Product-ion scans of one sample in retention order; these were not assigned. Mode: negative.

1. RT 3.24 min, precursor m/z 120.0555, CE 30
120.0555:1000
120.0189:78

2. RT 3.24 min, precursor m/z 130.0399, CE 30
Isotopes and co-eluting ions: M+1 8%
130.0396:1000
89.0135:464

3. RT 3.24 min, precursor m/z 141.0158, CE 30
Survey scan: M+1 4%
141.0192:1000
114.0088:666
90.0238:521

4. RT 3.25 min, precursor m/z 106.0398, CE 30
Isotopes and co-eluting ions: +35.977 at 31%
106.0400:1000
80.2134:29

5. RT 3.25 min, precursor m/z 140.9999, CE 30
114.0085:1000
136.9426:897

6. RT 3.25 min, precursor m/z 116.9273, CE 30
116.9271:1000
99.9246:212
90.0085:18

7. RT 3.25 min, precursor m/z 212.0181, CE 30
148.1122:1000
146.0965:452
141.0003:316
92.0493:307
156.0114:209
136.0426:202
134.0271:67

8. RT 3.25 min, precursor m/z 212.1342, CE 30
148.1121:1000
146.0965:436
141.0005:335
92.0493:301
136.0426:203
156.0115:199
212.1362:77
134.0268:52

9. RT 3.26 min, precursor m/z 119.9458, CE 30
71.2288:1000

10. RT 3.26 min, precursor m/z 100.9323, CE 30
100.9323:1000
84.9776:7
91.0854:7

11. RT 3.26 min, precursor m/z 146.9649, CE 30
111.8910:1000
137.5074:908
70.6531:792

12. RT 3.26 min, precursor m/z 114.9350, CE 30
114.9348:1000
97.9301:45
106.7299:31

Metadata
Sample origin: Homo sapiens
Acquired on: Thermo Q Exactive HF hybrid Orbitrap
Treatment: fatty acid supplementation
Material: iPSC-derived cardiomyocytes
Time: 6 days
Genotype: HADHA knockout
Method: reversed phase C18, negative mode
Mass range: lowmz
Dataset: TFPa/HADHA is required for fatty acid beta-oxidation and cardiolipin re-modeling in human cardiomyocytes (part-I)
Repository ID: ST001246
